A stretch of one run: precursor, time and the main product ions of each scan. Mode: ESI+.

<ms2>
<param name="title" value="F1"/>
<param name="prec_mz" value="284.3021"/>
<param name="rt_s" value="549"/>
<productMz>237.127 242.242 272.131 113.061 102.091 182.095 125.132 247.243 168.916 135.042</productMz>
<relInt>999 934 934 901 786 786 770 737 688 638</relInt>
</ms2>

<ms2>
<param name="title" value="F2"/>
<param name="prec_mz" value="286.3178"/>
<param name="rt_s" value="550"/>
<productMz>284.293 226.153 220.929 235.142 185.888 127.032 245.110 268.289 222.905 267.202</productMz>
<relInt>999 104 95 95 91 78 75 71 70 61</relInt>
</ms2>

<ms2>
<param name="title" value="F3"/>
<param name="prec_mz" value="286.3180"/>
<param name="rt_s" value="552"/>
<productMz>284.292 207.153 268.305 226.947 245.734 220.927 267.211 267.991 218.915 222.900</productMz>
<relInt>999 146 143 141 128 120 117 107 104 102</relInt>
</ms2>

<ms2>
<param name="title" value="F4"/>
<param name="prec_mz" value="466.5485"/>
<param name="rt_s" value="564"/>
<productMz>242.283 444.185 158.963 326.869 330.896 359.204 220.933 263.930 371.884 464.737</productMz>
<relInt>999 677 580 505 494 483 451 451 451 451</relInt>
</ms2>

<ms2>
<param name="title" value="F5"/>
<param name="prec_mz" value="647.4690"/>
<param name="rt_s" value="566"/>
<productMz>616.428 615.419 614.440 315.156 359.183 343.186 344.194 303.149 299.177 613.422</productMz>
<relInt>999 820 794 621 602 596 576 570 506 461</relInt>
</ms2>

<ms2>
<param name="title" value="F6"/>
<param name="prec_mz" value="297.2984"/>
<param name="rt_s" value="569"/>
<productMz>256.261 257.267 158.959 244.864 252.864 226.945 230.977 210.091 145.094 258.271</productMz>
<relInt>999 180 140 56 54 50 50 47 45 45</relInt>
</ms2>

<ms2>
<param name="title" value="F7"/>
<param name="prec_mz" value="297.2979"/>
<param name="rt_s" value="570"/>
<productMz>256.262 257.264 184.886 258.270 226.952 133.106 157.098 274.240 239.234 253.171</productMz>
<relInt>999 233 100 98 61 54 54 52 51 48</relInt>
</ms2>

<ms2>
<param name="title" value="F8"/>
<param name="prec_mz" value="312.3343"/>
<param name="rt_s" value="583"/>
<productMz>146.885 310.305 161.088 218.847 270.283</productMz>
<relInt>999 978 957 808 744</relInt>
</ms2>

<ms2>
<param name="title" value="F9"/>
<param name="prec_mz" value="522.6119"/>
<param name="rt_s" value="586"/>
<productMz>520.580 242.291 320.862 184.912 149.057 383.347 361.800 454.318 519.179 257.148</productMz>
<relInt>999 936 910 660 482 482 464 455 455 437</relInt>
</ms2>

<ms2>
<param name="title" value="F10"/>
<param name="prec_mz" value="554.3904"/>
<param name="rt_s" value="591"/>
<productMz>380.291 144.069 551.370 227.958 365.882 133.076 317.297 552.028 420.895 226.947</productMz>
<relInt>999 956 956 912 854 826 782 753 738 724</relInt>
</ms2>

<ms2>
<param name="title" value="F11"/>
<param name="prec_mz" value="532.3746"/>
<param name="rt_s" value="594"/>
<productMz>529.380 226.948 243.166 521.376 489.815 298.327 469.813 169.188 530.230 158.962</productMz>
<relInt>999 963 878 806 794 782 746 650 650 638</relInt>
</ms2>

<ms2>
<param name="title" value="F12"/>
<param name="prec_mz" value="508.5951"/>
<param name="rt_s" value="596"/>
<productMz>227.953 499.351 210.117 273.799 489.821 290.884 302.218 329.246 505.337 437.279</productMz>
<relInt>999 950 933 917 917 835 835 835 835 802</relInt>
</ms2>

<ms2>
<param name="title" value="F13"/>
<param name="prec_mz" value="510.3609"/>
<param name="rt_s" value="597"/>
<productMz>508.581 276.781 373.710 172.111 406.219 241.178 409.217 507.869 318.802 507.590</productMz>
<relInt>999 105 101 99 96 94 94 91 82 80</relInt>
</ms2>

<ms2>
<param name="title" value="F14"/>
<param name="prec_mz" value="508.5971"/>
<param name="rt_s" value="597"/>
<productMz>165.115 284.329 232.119 264.128 177.108 351.197 256.288 506.568 221.144 270.318</productMz>
<relInt>999 999 893 893 847 817 802 802 787 772</relInt>
</ms2>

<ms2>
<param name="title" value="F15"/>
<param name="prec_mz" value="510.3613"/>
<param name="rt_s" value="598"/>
<productMz>508.582 507.562 226.951 254.296 490.516 507.873 255.275 508.783 471.815 505.215</productMz>
<relInt>999 169 139 109 107 105 90 90 86 86</relInt>
</ms2>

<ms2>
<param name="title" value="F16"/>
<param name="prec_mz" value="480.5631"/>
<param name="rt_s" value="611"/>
<productMz>128.950 257.265 242.289 466.365 478.527 442.316 442.346 364.813 446.281 228.226</productMz>
<relInt>999 878 714 659 648 604 483 472 472 461</relInt>
</ms2>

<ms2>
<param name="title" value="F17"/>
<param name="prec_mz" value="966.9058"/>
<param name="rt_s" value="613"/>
<productMz>494.566 495.568 495.299 496.572 226.942 496.296 362.923 158.963</productMz>
<relInt>999 519 419 129 58 57 52 45</relInt>
</ms2>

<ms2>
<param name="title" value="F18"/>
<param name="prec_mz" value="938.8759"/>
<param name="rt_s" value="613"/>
<productMz>466.534 467.535 468.537 702.857 226.951 498.898 362.918 881.250 936.792 159.971</productMz>
<relInt>999 513 219 124 117 102 101 98 92 88</relInt>
</ms2>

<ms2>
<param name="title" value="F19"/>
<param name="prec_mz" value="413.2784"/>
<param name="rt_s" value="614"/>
<productMz>410.473 189.017 411.301 411.443 371.158 326.802 273.121 411.041 134.091 411.475</productMz>
<relInt>999 404 312 252 232 204 200 196 192 188</relInt>
</ms2>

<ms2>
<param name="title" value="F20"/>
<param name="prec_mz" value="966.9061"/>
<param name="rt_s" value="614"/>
<productMz>494.565 495.298 495.568 496.570 496.304</productMz>
<relInt>999 429 322 127 126</relInt>
</ms2>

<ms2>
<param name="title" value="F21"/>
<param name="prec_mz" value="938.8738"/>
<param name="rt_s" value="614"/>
<productMz>466.533 467.539 468.541 226.950 699.293 470.540 469.797 273.157 451.028 430.923</productMz>
<relInt>999 518 171 122 113 79 78 75 74 71</relInt>
</ms2>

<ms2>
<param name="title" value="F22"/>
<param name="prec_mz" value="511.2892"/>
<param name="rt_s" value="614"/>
<productMz>508.579 509.584 256.298 413.267 226.952 509.660 363.329 489.799 158.963 445.243</productMz>
<relInt>999 458 140 128 114 94 81 81 79 72</relInt>
</ms2>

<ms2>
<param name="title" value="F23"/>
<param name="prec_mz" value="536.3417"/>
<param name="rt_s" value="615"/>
<productMz>495.299 496.300 497.301 499.315 513.310 498.308 329.903</productMz>
<relInt>999 587 156 52 51 41 41</relInt>
</ms2>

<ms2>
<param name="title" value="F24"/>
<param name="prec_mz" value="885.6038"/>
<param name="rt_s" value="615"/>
<productMz>495.297 494.568 413.266 495.566 496.302 226.952 496.566 242.928 410.467 614.845</productMz>
<relInt>999 707 505 370 288 257 246 182 177 137</relInt>
</ms2>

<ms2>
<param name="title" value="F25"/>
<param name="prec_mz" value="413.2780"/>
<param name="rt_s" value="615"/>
<productMz>411.474 410.471 411.347 109.097 371.154 343.139 345.173 186.220 252.880 110.099</productMz>
<relInt>999 770 242 223 199 182 172 166 150 139</relInt>
</ms2>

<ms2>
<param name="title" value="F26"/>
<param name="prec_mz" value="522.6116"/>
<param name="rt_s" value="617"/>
<productMz>451.369 520.582 270.308 453.374 388.876 452.376 226.949 388.853 485.280 270.165</productMz>
<relInt>999 650 388 362 318 275 253 244 236 227</relInt>
</ms2>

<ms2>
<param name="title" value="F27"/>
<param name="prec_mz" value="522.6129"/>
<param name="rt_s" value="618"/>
<productMz>520.576 320.862 184.888 270.317 453.164 235.911 200.955 452.372 451.374 520.499</productMz>
<relInt>999 741 607 594 362 337 331 325 319 306</relInt>
</ms2>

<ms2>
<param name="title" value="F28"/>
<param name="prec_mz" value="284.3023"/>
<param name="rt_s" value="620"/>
<productMz>267.291 215.071 201.057 167.873 228.235 97.103 232.021 282.285 266.281 268.300</productMz>
<relInt>999 782 743 730 679 666 653 641 589 564</relInt>
</ms2>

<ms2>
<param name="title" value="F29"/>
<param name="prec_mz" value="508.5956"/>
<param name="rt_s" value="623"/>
<productMz>491.561 506.565 306.893 226.949 295.166 324.864 191.873 316.818 453.779 506.845</productMz>
<relInt>999 984 968 877 877 726 681 681 666 666</relInt>
</ms2>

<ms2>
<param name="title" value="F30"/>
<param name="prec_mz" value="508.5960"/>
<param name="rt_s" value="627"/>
<productMz>158.961 256.297 466.524 439.170 239.256 272.805 397.958 426.767 506.577 320.328</productMz>
<relInt>999 828 699 685 671 671 671 671 671 657</relInt>
</ms2>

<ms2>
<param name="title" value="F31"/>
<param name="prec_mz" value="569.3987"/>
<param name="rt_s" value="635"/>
<productMz>226.948 362.925 430.910 158.961 294.940 431.911 363.014 228.955 146.977 396.395</productMz>
<relInt>999 645 541 253 218 207 142 139 129 124</relInt>
</ms2>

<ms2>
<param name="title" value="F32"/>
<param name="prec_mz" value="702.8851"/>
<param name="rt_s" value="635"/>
<productMz>430.914 226.949 362.926 498.894 158.964 569.381 621.794 567.905 344.795 566.881</productMz>
<relInt>999 648 268 256 246 161 126 122 118 114</relInt>
</ms2>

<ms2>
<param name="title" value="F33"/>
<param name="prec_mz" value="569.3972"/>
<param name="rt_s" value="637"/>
<productMz>362.928 226.950 294.937 158.962 430.913 566.895 431.919 567.378 364.931 363.845</productMz>
<relInt>999 783 413 281 276 243 165 155 147 142</relInt>
</ms2>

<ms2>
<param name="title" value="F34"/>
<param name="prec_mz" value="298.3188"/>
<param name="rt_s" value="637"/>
<productMz>184.890 121.967 153.047 226.953 257.248 258.238 111.117 241.132 296.306 280.293</productMz>
<relInt>999 562 541 500 500 479 468 447 416 385</relInt>
</ms2>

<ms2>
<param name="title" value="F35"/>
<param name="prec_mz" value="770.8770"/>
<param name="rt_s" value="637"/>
<productMz>226.950 158.962 498.898 634.870 362.926 430.909 566.887 227.949 337.854 444.866</productMz>
<relInt>999 437 393 250 191 152 120 107 98 96</relInt>
</ms2>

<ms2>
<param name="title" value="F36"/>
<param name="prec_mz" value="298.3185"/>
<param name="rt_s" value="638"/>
<productMz>142.079 186.886 142.911 250.877 154.991 158.966 184.882 217.054 288.843 253.878</productMz>
<relInt>999 960 882 882 803 803 784 784 784 745</relInt>
</ms2>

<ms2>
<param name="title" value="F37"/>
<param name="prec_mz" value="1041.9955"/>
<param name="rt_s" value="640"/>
<productMz>494.562 495.565 226.949 362.926 158.964 430.907 974.813 838.826 492.546 906.835</productMz>
<relInt>999 507 234 181 177 128 117 103 96 93</relInt>
</ms2>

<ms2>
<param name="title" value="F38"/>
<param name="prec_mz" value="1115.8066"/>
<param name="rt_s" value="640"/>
<productMz>569.380 226.947 570.382 430.911 362.924 1053.663 346.134 566.879 431.900 569.484</productMz>
<relInt>999 385 383 253 126 124 115 107 105 98</relInt>
</ms2>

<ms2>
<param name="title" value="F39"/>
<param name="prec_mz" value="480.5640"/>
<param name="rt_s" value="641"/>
<productMz>441.291 256.301 343.134 198.065 242.282 344.777 438.095 443.292 414.853 325.094</productMz>
<relInt>999 786 746 666 640 600 600 586 573 560</relInt>
</ms2>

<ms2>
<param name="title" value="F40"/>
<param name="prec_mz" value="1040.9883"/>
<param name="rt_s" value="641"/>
<productMz>494.566 495.567 226.949 430.912 362.928 496.569 158.965 770.851 455.295 388.874</productMz>
<relInt>999 839 552 315 238 238 187 169 148 140</relInt>
</ms2>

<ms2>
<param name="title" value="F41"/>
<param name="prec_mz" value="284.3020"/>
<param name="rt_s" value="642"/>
<productMz>137.091 233.053 224.199 141.162 282.261 266.286 198.216 107.081</productMz>
<relInt>999 760 733 666 653 586 533 479</relInt>
</ms2>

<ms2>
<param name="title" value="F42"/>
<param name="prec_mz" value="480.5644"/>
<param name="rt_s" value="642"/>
<productMz>441.289 478.538 442.297 228.264 162.940 158.965 437.203 256.292 440.141 228.225</productMz>
<relInt>999 878 551 517 491 431 431 413 413 405</relInt>
</ms2>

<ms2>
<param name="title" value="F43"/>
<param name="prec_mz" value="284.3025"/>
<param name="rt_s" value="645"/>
<productMz>268.264 268.300 140.065 174.003 210.885 243.879 231.258 281.830 266.272</productMz>
<relInt>999 958 897 897 897 877 856 795 755</relInt>
</ms2>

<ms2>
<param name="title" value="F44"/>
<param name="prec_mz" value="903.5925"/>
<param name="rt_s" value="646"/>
<productMz>520.246 606.282 226.950 492.248 593.278 461.227 634.868 460.223 519.238 607.284</productMz>
<relInt>999 625 609 468 433 422 369 347 332 312</relInt>
</ms2>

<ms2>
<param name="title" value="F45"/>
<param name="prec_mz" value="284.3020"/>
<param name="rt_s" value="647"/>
<productMz>243.874 241.233 140.145 279.902 105.068 209.120 157.129 233.904 243.160 194.859</productMz>
<relInt>999 947 929 911 894 894 859 789 789 771</relInt>
</ms2>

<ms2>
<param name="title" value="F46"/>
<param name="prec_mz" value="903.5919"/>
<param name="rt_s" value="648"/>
<productMz>520.241 226.950 606.279 702.855 492.248 521.242 575.265 505.217 519.239 634.872</productMz>
<relInt>999 598 564 452 389 348 289 267 258 246</relInt>
</ms2>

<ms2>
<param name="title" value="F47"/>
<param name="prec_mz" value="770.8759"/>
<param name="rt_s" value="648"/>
<productMz>226.949 498.901 430.909 158.964 566.882 362.922 258.909 499.905 634.868 294.940</productMz>
<relInt>999 563 290 257 201 170 119 110 107 101</relInt>
</ms2>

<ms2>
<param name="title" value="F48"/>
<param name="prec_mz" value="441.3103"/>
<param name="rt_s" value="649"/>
<productMz>438.501 439.503 315.151 371.193 156.138 406.712 306.894 411.252 316.155 172.887</productMz>
<relInt>999 438 68 47 46 46 44 43 41 40</relInt>
</ms2>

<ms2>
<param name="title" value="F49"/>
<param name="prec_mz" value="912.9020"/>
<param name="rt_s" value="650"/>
<productMz>494.564 495.568 226.952 447.912 441.295 362.918 495.732 909.748 346.764 432.915</productMz>
<relInt>999 286 282 185 164 139 124 120 116 112</relInt>
</ms2>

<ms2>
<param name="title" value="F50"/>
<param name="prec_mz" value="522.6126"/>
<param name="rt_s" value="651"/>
<productMz>520.581 320.863 184.887 270.316 456.842 218.918 520.801 298.366 272.312 388.848</productMz>
<relInt>999 897 568 563 512 335 324 304 299 274</relInt>
</ms2>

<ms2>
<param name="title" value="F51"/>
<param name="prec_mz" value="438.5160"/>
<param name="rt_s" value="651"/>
<productMz>436.481 353.135 336.322 252.874 301.167 313.388 264.924 285.851 399.234 244.880</productMz>
<relInt>999 903 887 790 774 725 709 709 709 677</relInt>
</ms2>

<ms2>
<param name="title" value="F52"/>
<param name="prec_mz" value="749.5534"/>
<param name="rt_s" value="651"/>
<productMz>709.382 711.374 710.387 158.961 746.828 441.301 226.951 320.861 456.830 653.313</productMz>
<relInt>999 320 313 300 259 215 210 190 172 163</relInt>
</ms2>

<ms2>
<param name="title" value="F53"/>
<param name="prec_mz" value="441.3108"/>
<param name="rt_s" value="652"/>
<productMz>438.502 439.504 242.276 184.886 226.947</productMz>
<relInt>999 852 49 46 42</relInt>
</ms2>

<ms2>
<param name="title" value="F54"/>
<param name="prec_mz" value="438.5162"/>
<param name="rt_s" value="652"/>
<productMz>371.159 214.255 315.162 377.799 227.962 332.170 183.026 270.307 189.017 253.865</productMz>
<relInt>999 817 795 761 727 658 590 590 545 545</relInt>
</ms2>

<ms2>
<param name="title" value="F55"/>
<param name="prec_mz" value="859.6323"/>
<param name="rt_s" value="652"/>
<productMz>441.297 442.301 438.504 439.503 226.949 320.869 440.507 522.601 388.842 245.007</productMz>
<relInt>999 714 352 297 197 178 160 133 131 121</relInt>
</ms2>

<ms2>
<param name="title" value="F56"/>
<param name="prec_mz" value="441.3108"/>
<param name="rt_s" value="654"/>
<productMz>438.501 439.504 438.273 306.896 371.161 315.153 439.770 397.262 381.463 158.965</productMz>
<relInt>999 957 75 54 54 50 49 47 47 44</relInt>
</ms2>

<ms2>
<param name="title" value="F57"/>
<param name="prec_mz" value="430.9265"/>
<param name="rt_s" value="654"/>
<productMz>226.950 158.962 227.954 294.941 123.116 429.358 429.319 429.232 184.891 228.950</productMz>
<relInt>999 298 188 111 79 72 69 66 65 65</relInt>
</ms2>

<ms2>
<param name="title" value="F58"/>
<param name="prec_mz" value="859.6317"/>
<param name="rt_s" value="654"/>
<productMz>441.292 438.501 442.298 226.948 439.501 522.592 443.329 761.675 447.913 177.009</productMz>
<relInt>999 385 298 204 146 96 59 56 55 54</relInt>
</ms2>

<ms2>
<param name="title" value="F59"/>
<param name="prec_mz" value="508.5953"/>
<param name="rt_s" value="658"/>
<productMz>441.295 242.274 256.299 256.256 441.228 307.890 442.301 340.359 252.870 471.782</productMz>
<relInt>999 229 203 195 192 179 174 153 145 145</relInt>
</ms2>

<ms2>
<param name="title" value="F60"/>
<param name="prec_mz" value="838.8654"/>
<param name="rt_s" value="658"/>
<productMz>226.949 566.887 430.908 158.961 702.856 771.518 634.869 362.926 294.931 184.899</productMz>
<relInt>999 290 226 201 193 181 161 124 118 110</relInt>
</ms2>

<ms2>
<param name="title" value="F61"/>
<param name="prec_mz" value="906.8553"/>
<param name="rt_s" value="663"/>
<productMz>226.952 634.869 904.565 158.963 770.856 903.558 362.923 494.569 520.244 460.218</productMz>
<relInt>999 331 310 304 242 226 208 184 179 166</relInt>
</ms2>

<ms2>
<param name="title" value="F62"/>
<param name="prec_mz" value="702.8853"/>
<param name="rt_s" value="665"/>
<productMz>430.913 226.951 362.926 158.962 498.902 566.887 432.920 567.893 363.935 584.056</productMz>
<relInt>999 505 231 225 179 148 99 98 92 74</relInt>
</ms2>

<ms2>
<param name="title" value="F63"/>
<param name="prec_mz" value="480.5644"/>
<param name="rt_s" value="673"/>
<productMz>441.298 442.296 428.320 166.094 466.835 270.320 336.363 158.961 343.224 284.803</productMz>
<relInt>999 385 220 208 208 205 205 181 173 161</relInt>
</ms2>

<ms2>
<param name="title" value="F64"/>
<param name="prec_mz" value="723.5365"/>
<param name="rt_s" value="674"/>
<productMz>685.436 686.442 721.485 305.173 226.951 158.962 331.218 687.447 719.812 430.916</productMz>
<relInt>999 285 166 156 140 111 105 97 97 92</relInt>
</ms2>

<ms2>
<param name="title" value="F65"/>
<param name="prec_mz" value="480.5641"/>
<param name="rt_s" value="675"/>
<productMz>441.297 243.940 442.298 249.134 107.967 228.242 268.063 436.980 411.088 343.932</productMz>
<relInt>999 194 189 156 133 133 117 114 110 107</relInt>
</ms2>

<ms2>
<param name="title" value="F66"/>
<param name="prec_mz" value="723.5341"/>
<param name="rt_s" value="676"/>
<productMz>685.433 686.437 226.947 634.556 721.458 228.962 703.471 406.256 488.884 721.650</productMz>
<relInt>999 414 229 126 111 94 91 89 89 88</relInt>
</ms2>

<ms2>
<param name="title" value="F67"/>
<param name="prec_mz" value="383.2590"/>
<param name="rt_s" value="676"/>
<productMz>342.220 344.218 203.081 259.145 315.208 343.224 245.137 217.100 189.077 231.116</productMz>
<relInt>999 629 144 132 130 115 72 66 64 63</relInt>
</ms2>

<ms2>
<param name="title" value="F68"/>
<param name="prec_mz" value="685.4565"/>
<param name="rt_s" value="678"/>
<productMz>226.948 666.633 282.276 683.500 242.925 667.650 300.284 648.631 264.268 430.934</productMz>
<relInt>999 770 611 373 368 368 363 358 353 298</relInt>
</ms2>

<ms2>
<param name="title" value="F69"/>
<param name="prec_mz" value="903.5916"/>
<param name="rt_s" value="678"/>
<productMz>226.949 520.253 770.843 519.237 702.866 606.284 886.561 362.929 158.965 634.879</productMz>
<relInt>999 411 314 255 212 209 188 186 180 176</relInt>
</ms2>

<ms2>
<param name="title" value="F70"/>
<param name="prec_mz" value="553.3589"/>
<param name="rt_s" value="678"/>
<productMz>497.279 498.281 441.215 538.307 499.286 551.352 352.895 550.634 427.372 217.122</productMz>
<relInt>999 336 128 127 107 104 92 74 69 67</relInt>
</ms2>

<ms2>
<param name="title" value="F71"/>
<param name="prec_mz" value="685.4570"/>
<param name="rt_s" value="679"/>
<productMz>191.111 649.636 158.962 497.282 362.924 133.040 242.280 264.265 254.285 282.275</productMz>
<relInt>999 978 968 760 739 656 614 572 552 552</relInt>
</ms2>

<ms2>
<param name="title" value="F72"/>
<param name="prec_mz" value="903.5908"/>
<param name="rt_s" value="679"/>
<productMz>226.952 520.238 606.285 519.239 362.926 158.964 635.290 430.919 607.284 702.869</productMz>
<relInt>999 532 318 299 292 288 263 225 179 172</relInt>
</ms2>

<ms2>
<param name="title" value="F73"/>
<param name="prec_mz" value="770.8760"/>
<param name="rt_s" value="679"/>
<productMz>226.950 706.639 430.916 498.905 634.877 707.630 158.964 362.917 294.939 227.950</productMz>
<relInt>999 546 455 348 315 248 217 175 148 127</relInt>
</ms2>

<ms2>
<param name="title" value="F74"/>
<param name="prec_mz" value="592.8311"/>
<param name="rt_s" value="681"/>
<productMz>497.279 553.341 498.281 499.266 388.852 184.889 441.210 590.387 158.969 182.897</productMz>
<relInt>999 275 232 221 189 166 122 115 112 110</relInt>
</ms2>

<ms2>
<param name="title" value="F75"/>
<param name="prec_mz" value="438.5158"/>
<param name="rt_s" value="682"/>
<productMz>214.255 235.005 242.282 321.855 371.169 235.139 316.050 434.386 400.865</productMz>
<relInt>999 776 776 683 683 565 513 513 486</relInt>
</ms2>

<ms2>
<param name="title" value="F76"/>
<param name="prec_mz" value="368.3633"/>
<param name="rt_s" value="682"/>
<productMz>326.339 282.311 283.314 327.345 308.330 186.984 326.402 324.327 323.338 310.337</productMz>
<relInt>999 920 484 305 176 144 136 134 129 124</relInt>
</ms2>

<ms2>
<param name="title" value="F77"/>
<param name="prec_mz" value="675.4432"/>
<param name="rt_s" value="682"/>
<productMz>226.949 146.114 673.480 541.347 404.923 325.220 366.903 150.128 419.169 362.919</productMz>
<relInt>999 873 854 776 767 640 582 572 533 514</relInt>
</ms2>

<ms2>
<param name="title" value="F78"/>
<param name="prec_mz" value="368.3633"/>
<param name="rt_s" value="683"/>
<productMz>282.312 326.340 308.329 283.314 327.342 309.335 284.320 282.037 298.303 231.097</productMz>
<relInt>999 666 326 277 176 94 71 57 57 54</relInt>
</ms2>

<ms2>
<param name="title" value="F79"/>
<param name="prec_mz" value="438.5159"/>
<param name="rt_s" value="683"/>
<productMz>214.252 389.317 371.163 385.232 315.145 347.762 370.990 420.862 301.215 261.144</productMz>
<relInt>999 654 606 571 559 500 488 476 464 440</relInt>
</ms2>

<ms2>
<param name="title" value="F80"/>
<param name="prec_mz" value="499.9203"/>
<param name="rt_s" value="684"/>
<productMz>226.948 496.573 158.963 362.924 90.976 497.578 227.952 320.884 161.129 184.889</productMz>
<relInt>999 239 211 204 157 148 97 95 93 87</relInt>
</ms2>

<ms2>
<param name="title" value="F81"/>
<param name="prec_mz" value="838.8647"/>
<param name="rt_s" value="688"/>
<productMz>227.005 706.799 703.034 431.020 635.031 363.011 771.039 567.026 499.020 707.805</productMz>
<relInt>999 499 429 323 318 279 246 240 210 175</relInt>
</ms2>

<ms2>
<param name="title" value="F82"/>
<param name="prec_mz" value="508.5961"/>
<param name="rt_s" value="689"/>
<productMz>441.520 227.060 506.777 442.518 469.553 375.097 506.716 184.002 455.725 308.055</productMz>
<relInt>999 574 538 503 383 375 368 347 326 319</relInt>
</ms2>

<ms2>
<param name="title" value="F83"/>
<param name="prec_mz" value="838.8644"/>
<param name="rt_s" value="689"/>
<productMz>227.061 431.122 567.166 703.208 706.972 159.040 499.138 363.103 635.186 483.588</productMz>
<relInt>999 338 320 275 267 259 183 166 125 102</relInt>
</ms2>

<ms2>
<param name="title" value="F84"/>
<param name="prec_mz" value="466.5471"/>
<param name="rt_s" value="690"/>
<productMz>227.061 464.739 159.041 431.122 424.418 431.502 426.163 299.301 354.981 463.367</productMz>
<relInt>999 895 839 490 471 434 405 387 377 368</relInt>
</ms2>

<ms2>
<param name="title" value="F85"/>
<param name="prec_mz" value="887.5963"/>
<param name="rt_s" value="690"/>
<productMz>227.061 363.110 559.491 827.952 641.152 494.807 593.555 109.150 159.040 806.012</productMz>
<relInt>999 558 512 500 460 441 428 383 376 376</relInt>
</ms2>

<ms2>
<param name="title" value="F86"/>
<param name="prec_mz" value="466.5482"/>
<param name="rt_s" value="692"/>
<productMz>464.743 331.155 265.065 464.528 340.366 402.435 352.977 419.412 229.125 178.898</productMz>
<relInt>999 477 431 431 394 385 376 376 339 330</relInt>
</ms2>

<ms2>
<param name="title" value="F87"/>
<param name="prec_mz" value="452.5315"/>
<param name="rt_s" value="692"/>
<productMz>181.075 149.051 155.100 244.054 387.046 315.269 338.015 261.154 229.957 325.280</productMz>
<relInt>999 816 799 799 799 783 732 716 682 666</relInt>
</ms2>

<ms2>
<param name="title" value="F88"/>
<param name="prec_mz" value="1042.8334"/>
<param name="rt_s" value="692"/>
<productMz>227.060 363.103 907.269 431.121 494.805 499.141 771.225 839.254 159.037 364.096</productMz>
<relInt>999 580 251 202 193 192 190 161 156 134</relInt>
</ms2>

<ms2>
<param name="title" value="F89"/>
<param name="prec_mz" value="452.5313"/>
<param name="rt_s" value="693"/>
<productMz>318.949 293.973 261.094 103.119 252.934 259.090 413.354 450.536 161.162 218.967</productMz>
<relInt>999 913 896 879 879 758 758 740 723 706</relInt>
</ms2>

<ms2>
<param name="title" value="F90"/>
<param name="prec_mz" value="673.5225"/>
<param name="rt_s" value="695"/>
<productMz>163.037 671.468 670.476 243.946 442.261 671.595 441.898 185.135 301.210 226.946</productMz>
<relInt>999 940 834 718 650 572 553 533 524 504</relInt>
</ms2>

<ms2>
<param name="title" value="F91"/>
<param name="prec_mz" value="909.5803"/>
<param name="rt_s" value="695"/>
<productMz>226.952 702.862 362.925 494.565 158.963 430.909 905.572 495.567 577.281 906.569</productMz>
<relInt>999 354 328 291 276 242 240 231 211 201</relInt>
</ms2>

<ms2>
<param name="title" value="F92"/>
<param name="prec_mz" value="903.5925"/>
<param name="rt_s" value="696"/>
<productMz>661.302 575.265 662.306 515.245 226.949 576.270 634.877 473.230 516.246 430.915</productMz>
<relInt>999 934 490 307 302 296 206 170 166 121</relInt>
</ms2>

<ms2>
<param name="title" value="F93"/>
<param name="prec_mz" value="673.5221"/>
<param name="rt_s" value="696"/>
<productMz>445.293 419.275 362.936 163.035 670.471 391.247 641.463 270.984 669.468 566.891</productMz>
<relInt>999 988 903 882 850 829 691 659 659 637</relInt>
</ms2>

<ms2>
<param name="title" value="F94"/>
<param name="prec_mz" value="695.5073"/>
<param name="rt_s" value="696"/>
<productMz>439.245 226.947 693.466 311.285 278.184 422.887 420.882 418.400 692.464 299.197</productMz>
<relInt>999 783 703 687 671 647 591 487 471 463</relInt>
</ms2>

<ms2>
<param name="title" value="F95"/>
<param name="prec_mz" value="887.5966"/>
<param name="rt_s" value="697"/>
<productMz>827.745 227.003 575.402 828.744 855.746 576.406 669.623 594.419 593.424 228.007</productMz>
<relInt>999 656 603 480 416 366 290 284 246 237</relInt>
</ms2>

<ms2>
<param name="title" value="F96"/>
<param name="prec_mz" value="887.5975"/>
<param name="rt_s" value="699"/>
<productMz>827.751 828.745 829.741 575.400 593.414 576.408 227.006 809.724 459.328 363.017</productMz>
<relInt>999 863 488 458 454 439 432 402 338 323</relInt>
</ms2>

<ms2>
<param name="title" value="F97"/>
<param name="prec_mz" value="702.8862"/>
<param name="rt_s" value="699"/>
<productMz>227.004 431.013 363.012 159.001 499.021 432.025 699.670 295.015 567.013 494.698</productMz>
<relInt>999 756 494 403 264 237 166 164 164 130</relInt>
</ms2>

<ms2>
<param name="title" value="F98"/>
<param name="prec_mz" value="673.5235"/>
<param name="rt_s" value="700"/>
<productMz>417.256 419.276 163.033 391.245 670.469 141.058 392.245 226.947 605.476 445.292</productMz>
<relInt>999 953 663 533 533 441 407 391 386 340</relInt>
</ms2>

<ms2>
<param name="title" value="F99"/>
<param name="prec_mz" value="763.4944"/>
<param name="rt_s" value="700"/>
<productMz>695.484 226.947 696.482 439.240 760.829 760.613 697.495 760.891 336.358 347.109</productMz>
<relInt>999 494 360 215 159 141 135 115 109 109</relInt>
</ms2>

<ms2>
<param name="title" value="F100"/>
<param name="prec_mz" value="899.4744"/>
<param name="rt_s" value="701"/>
<productMz>661.301 575.264 662.302 515.241 576.270 695.482 487.245 473.227 547.269 660.292</productMz>
<relInt>999 579 410 314 200 123 109 99 91 90</relInt>
</ms2>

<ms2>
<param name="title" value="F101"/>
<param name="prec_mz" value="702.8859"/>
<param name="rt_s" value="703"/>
<productMz>227.058 699.850 431.118 159.039 363.100 700.855 567.162 499.144 700.921 295.082</productMz>
<relInt>999 663 561 400 286 227 190 182 130 127</relInt>
</ms2>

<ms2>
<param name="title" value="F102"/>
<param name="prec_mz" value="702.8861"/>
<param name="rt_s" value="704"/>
<productMz>699.685 700.685 431.016 227.005 158.998 567.019 363.015 499.016 295.006 432.018</productMz>
<relInt>999 692 645 482 217 216 199 131 123 104</relInt>
</ms2>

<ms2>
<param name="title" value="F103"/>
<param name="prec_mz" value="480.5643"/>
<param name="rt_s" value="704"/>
<productMz>441.399 443.437 406.422 190.088 244.976 413.357 382.361 445.893 345.293 146.145</productMz>
<relInt>999 495 440 416 400 400 384 384 344 288</relInt>
</ms2>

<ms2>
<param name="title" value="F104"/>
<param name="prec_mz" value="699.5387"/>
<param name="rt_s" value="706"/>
<productMz>430.913 226.950 696.485 445.293 158.962 695.482 417.263 498.906 697.487 362.925</productMz>
<relInt>999 960 536 367 251 234 228 221 214 210</relInt>
</ms2>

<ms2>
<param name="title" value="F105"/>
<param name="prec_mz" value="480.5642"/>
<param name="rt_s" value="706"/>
<productMz>442.306 441.300 478.521 270.312 242.243 257.306 140.962 280.297 308.336 286.313</productMz>
<relInt>999 988 797 786 584 561 550 550 550 505</relInt>
</ms2>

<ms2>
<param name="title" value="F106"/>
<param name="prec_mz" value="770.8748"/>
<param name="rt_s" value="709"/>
<productMz>226.950 430.914 498.896 362.926 158.961 634.873 702.864 566.886 706.636 707.644</productMz>
<relInt>999 466 442 275 250 235 197 175 116 86</relInt>
</ms2>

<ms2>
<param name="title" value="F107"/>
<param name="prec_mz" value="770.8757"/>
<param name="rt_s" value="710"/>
<productMz>227.004 499.022 159.003 431.018 635.031 363.014 567.029 433.021 295.011 703.023</productMz>
<relInt>999 471 418 351 312 263 260 182 163 124</relInt>
</ms2>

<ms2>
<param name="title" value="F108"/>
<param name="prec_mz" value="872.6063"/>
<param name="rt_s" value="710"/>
<productMz>227.006 363.012 593.416 703.029 594.423 567.018 721.684 432.026 635.038 533.381</productMz>
<relInt>999 552 418 376 343 340 340 304 283 257</relInt>
</ms2>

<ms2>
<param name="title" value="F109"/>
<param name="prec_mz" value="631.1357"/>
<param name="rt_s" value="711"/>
<productMz>227.005 363.012 159.002 431.022 499.023 328.384 567.010 629.055 543.947 628.531</productMz>
<relInt>999 710 310 200 169 118 107 103 99 99</relInt>
</ms2>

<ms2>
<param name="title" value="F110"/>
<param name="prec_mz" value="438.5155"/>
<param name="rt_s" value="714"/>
<productMz>159.041 436.478 316.309 399.382 431.125 371.340 171.090 229.252</productMz>
<relInt>999 788 772 772 772 736 719 701</relInt>
</ms2>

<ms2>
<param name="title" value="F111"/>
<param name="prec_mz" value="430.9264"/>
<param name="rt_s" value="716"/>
<productMz>227.060 159.040 228.065 295.079 147.193</productMz>
<relInt>999 292 109 70 43</relInt>
</ms2>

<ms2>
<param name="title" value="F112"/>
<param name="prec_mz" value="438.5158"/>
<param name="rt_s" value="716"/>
<productMz>231.043 369.377 371.339 421.409 205.058 146.181 372.356 158.907 436.716</productMz>
<relInt>999 955 932 932 910 888 866 843 822</relInt>
</ms2>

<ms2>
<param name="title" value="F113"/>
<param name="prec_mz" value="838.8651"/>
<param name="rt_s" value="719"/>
<productMz>227.059 567.160 363.098 431.120 703.203 635.182 291.325 706.975 636.192 268.108</productMz>
<relInt>999 418 392 318 284 196 94 88 81 77</relInt>
</ms2>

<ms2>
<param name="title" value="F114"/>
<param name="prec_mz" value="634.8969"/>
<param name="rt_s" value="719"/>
<productMz>227.060 363.101 431.121 159.039 499.140 365.104 569.646 567.158 295.078 263.001</productMz>
<relInt>999 789 778 724 150 131 126 121 81 79</relInt>
</ms2>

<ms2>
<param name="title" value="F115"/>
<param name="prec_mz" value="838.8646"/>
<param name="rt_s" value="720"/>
<productMz>227.060 567.162 703.203 635.176 431.119 363.102 159.040 295.083 228.065 499.141</productMz>
<relInt>999 329 239 204 180 168 160 139 97 91</relInt>
</ms2>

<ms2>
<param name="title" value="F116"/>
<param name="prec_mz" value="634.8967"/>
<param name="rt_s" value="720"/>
<productMz>227.059 431.121 363.099 159.038 499.137 295.077 287.767 616.898 632.882 229.062</productMz>
<relInt>999 758 706 555 159 127 103 94 90 81</relInt>
</ms2>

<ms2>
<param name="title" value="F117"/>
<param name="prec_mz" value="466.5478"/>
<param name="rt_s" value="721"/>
<productMz>227.056 208.206 432.139 164.150 329.036 229.062 235.241 363.098 123.995 464.741</productMz>
<relInt>999 717 528 494 494 458 458 446 435 423</relInt>
</ms2>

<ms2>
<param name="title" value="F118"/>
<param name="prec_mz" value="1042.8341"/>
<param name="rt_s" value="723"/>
<productMz>227.060 363.100 494.800 907.263 771.225 839.237 431.120 159.038 499.144 703.208</productMz>
<relInt>999 344 259 247 175 169 162 144 137 135</relInt>
</ms2>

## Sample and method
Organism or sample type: Cyanobacteria
Instrument: maXis
Preparation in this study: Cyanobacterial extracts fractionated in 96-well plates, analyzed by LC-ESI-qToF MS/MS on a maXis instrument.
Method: LC-ESI-qToF MS/MS, maXis
Study: Cyanobacteria
